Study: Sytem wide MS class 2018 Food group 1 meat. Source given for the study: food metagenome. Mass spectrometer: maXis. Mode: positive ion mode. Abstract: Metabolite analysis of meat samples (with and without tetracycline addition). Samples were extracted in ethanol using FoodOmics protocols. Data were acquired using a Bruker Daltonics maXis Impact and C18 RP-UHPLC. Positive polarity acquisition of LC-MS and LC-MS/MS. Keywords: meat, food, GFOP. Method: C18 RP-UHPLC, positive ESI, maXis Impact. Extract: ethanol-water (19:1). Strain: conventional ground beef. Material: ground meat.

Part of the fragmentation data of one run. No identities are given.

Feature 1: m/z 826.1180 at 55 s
* 622.0283[100]
* 188.0708[25]
* 623.0328[16]
* 205.0974[14]
* 189.0744[4]
* 624.0296[3]
* 206.1018[2]

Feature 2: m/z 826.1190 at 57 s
* 622.0280[100]
* 188.0720[28]
* 205.0975[18]
* 623.0336[16]
* 203.0542[4]
* 189.0746[3]
* 644.0161[3]
* 206.1005[3]

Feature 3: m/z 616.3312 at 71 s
* 616.3324[100]
* 503.2476[79]
* 540.0156[68]
* 141.1016[41]
* 477.9904[39]
* 169.0986[35]
* 256.1302[35]
* 475.9953[30]
* 558.0142[27]
* 413.9773[27]
* 357.1731[24]
* 339.1609[22]
* 282.1830[22]
* 183.1489[21]
* 504.2388[19]
* 211.1459[19]
* 299.1322[19]
* 159.0767[18]
* 189.0853[17]
* 393.9698[16]
* 395.9747[15]
* 457.9846[15]

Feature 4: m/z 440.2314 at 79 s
* 440.2291[100]
* 303.1696[72]
* 183.1137[15]
* 304.1750[12]
* 394.2283[9]
* 121.0646[8]
* 231.1507[7]
* 320.1767[6]
* 164.0822[6]
* 285.1594[5]
* 110.0758[5]

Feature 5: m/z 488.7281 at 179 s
* 120.0808[100]
* 343.2083[28]
* 255.1437[20]
* 177.1014[16]
* 458.2345[10]
* 175.1212[9]
* 121.0843[8]
* 169.0996[8]
* 276.1336[7]
* 288.0868[6]
* 141.1034[6]
* 158.0945[6]
* 191.1220[5]
* 337.1910[5]
* 140.0803[5]
* 173.0541[5]
* 459.2389[5]
* 359.1221[5]
* 129.1018[5]
* 226.1593[4]
* 266.1474[4]
* 272.1724[4]

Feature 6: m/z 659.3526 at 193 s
* 169.0951[100]
* 337.1831[91]
* 141.1010[69]
* 576.3086[36]
* 408.2180[31]
* 448.2421[31]
* 266.1468[29]
* 505.2724[29]
* 240.1312[27]
* 364.1979[24]
* 338.1871[20]
* 532.2860[20]
* 630.3381[20]
* 70.0650[18]
* 448.7421[17]
* 434.2360[13]
* 323.2036[13]
* 577.3094[13]
* 364.7000[13]
* 506.2725[12]
* 226.1513[11]
* 599.2941[11]

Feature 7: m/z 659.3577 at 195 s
* 169.0962[100]
* 337.1866[71]
* 141.1019[46]
* 576.3120[31]
* 266.1506[25]
* 240.1310[24]
* 448.2442[23]
* 408.2217[20]
* 630.3442[19]
* 364.2043[19]
* 505.2831[16]
* 532.2820[16]
* 338.1905[15]
* 506.2839[15]
* 456.7518[13]
* 129.1031[12]
* 452.2538[11]
* 581.2881[10]
* 276.1523[9]
* 323.2081[9]
* 577.3070[9]
* 434.2457[9]

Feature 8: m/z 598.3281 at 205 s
* 169.0978[100]
* 337.1879[92]
* 141.1022[48]
* 116.0705[45]
* 576.3115[38]
* 408.2239[35]
* 284.1588[32]
* 240.1339[30]
* 505.2772[28]
* 266.1490[27]
* 309.1932[21]
* 338.1892[20]
* 187.1084[18]
* 155.0805[14]
* 434.2358[13]
* 222.1243[13]
* 477.2841[12]
* 272.1609[12]
* 596.3392[11]
* 577.3124[11]
* 70.0664[10]
* 506.2826[10]

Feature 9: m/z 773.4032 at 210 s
* 432.2093[100]
* 256.1289[21]
* 433.2131[20]
* 229.1186[17]
* 169.0977[15]
* 201.1235[10]
* 264.1178[10]
* 141.1034[9]
* 396.1860[7]
* 339.1660[7]
* 342.2032[6]
* 189.0870[6]
* 357.1761[6]
* 773.4044[5]
* 545.2919[5]
* 414.2002[5]
* 434.2141[4]
* 86.0979[3]
* 238.1191[3]
* 228.0989[3]
* 439.2547[3]
* 597.3229[2]

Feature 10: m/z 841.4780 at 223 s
* 449.2029[100]
* 187.1086[61]
* 159.1136[44]
* 548.2706[42]
* 841.4774[37]
* 838.3961[30]
* 263.1016[28]
* 362.1699[24]
* 334.1782[23]
* 431.1927[22]
* 450.2075[20]
* 839.4001[18]
* 635.3007[18]
* 120.0814[17]
* 520.2737[15]
* 530.2607[14]
* 302.1364[14]
* 291.1302[13]
* 549.2753[12]
* 543.2783[10]
* 821.3687[10]
* 531.2725[10]

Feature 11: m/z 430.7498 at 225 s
* 129.1020[100]
* 171.1485[34]
* 272.1245[17]
* 72.0821[15]
* 215.1021[12]
* 391.2380[11]
* 84.0817[8]
* 130.1045[6]
* 173.0551[6]
* 187.1088[6]
* 197.1658[5]
* 228.1719[5]
* 172.1512[4]
* 120.0824[4]
* 150.0571[4]
* 224.1712[4]
* 183.1479[3]
* 244.1291[3]
* 86.0965[3]
* 382.2040[3]
* 343.2012[3]
* 398.2756[3]

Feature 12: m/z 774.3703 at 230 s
* 344.1460[100]
* 475.1852[41]
* 187.1071[32]
* 588.2673[27]
* 345.1488[23]
* 447.1913[17]
* 476.1905[17]
* 362.1000[15]
* 399.1886[15]
* 543.2791[12]
* 560.2741[12]
* 589.2718[9]
* 247.0730[9]
* 561.2781[7]
* 642.3493[6]
* 86.0962[6]
* 188.1103[6]
* 590.2756[5]
* 771.4263[5]
* 316.1562[5]
* 412.2017[5]
* 457.2477[5]

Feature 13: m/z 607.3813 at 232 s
* 197.1290[100]
* 169.1333[47]
* 312.1913[35]
* 393.2492[21]
* 607.3794[21]
* 492.3145[14]
* 296.1931[11]
* 198.1308[11]
* 170.1384[7]
* 116.0679[6]
* 278.1831[6]
* 508.3098[5]
* 129.1035[5]
* 464.3269[5]
* 313.1946[5]
* 70.0657[4]
* 294.1870[4]

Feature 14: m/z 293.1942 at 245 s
* 230.1063[100]
* 248.1176[60]
* 212.0962[35]
* 72.0816[15]
* 194.0839[12]
* 249.1193[9]
* 257.1161[8]
* 175.0652[7]
* 231.1103[7]
* 207.0906[6]
* 193.1239[6]
* 202.1270[5]
* 239.1104[5]
* 171.0698[5]
* 189.0807[4]
* 193.0776[4]
* 157.0545[4]
* 156.1374[4]
* 207.1327[3]
* 213.0970[3]
* 258.1261[3]
* 133.0190[3]

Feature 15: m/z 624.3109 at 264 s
* 622.0289[100]
* 540.0059[11]
* 558.0163[4]
* 477.9880[4]
* 475.9934[2]
* 455.9875[2]

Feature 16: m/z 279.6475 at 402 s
* 184.0729[100]
* 124.9995[88]
* 240.0993[38]
* 86.0974[27]
* 198.9671[25]
* 104.1078[24]
* 162.9483[23]
* 180.9588[22]
* 136.9295[22]
* 216.9792[22]
* 181.0268[21]
* 154.9411[19]
* 112.9919[19]
* 118.9209[16]
* 131.0023[16]
* 98.9866[16]
* 172.9530[14]
* 166.0638[13]
* 128.9905[10]
* 190.9635[10]
* 110.9751[9]
* 210.9693[9]

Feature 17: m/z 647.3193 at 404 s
* 645.3008[100]
* 283.0187[40]
* 465.2388[33]
* 265.0088[22]
* 363.2903[20]
* 483.2495[17]
* 176.9935[7]
* 403.2831[6]
* 466.2412[6]
* 357.0517[5]
* 203.0492[5]
* 387.2896[5]
* 195.0034[5]
* 627.2923[4]
* 484.2485[4]
* 364.2947[4]
* 385.2713[3]
* 286.9891[2]

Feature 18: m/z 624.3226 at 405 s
* 622.0287[100]
* 363.2897[44]
* 540.0062[12]
* 364.2926[11]
* 155.0107[6]
* 477.9903[4]
* 289.2523[4]
* 558.0164[4]
* 98.9844[3]
* 335.0758[3]
* 173.0207[3]
* 393.9699[2]
* 261.0367[2]
* 365.2967[2]

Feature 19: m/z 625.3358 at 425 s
* 622.0300[100]
* 623.0317[28]
* 540.0065[14]
* 365.3057[7]
* 477.9908[5]
* 558.0165[4]
* 475.9939[4]
* 413.9765[3]
* 393.9689[3]
* 541.0063[2]
* 455.9888[2]

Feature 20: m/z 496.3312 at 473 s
* 496.3303[100]

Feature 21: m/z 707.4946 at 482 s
* 707.4903[100]
* 531.2717[5]

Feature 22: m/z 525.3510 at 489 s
* 525.3506[100]
* 184.0747[3]

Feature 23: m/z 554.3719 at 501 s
* 299.1958[100]
* 554.3729[76]
* 300.1987[21]
* 184.0733[8]
* 301.2005[4]

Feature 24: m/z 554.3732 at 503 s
* 554.3719[100]
* 299.1974[7]
* 340.3239[4]
* 283.2646[2]
* 341.3258[2]
* 300.2033[1]

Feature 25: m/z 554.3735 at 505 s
* 554.3715[100]
* 340.3232[2]

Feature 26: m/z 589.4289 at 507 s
* 589.4310[100]
* 587.5494[32]

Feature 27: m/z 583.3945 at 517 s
* 583.3935[100]
* 366.3371[1]

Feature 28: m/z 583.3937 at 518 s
* 583.3934[100]
* 583.7988[1]

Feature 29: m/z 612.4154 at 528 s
* 612.4165[100]

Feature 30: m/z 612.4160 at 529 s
* 612.4145[100]
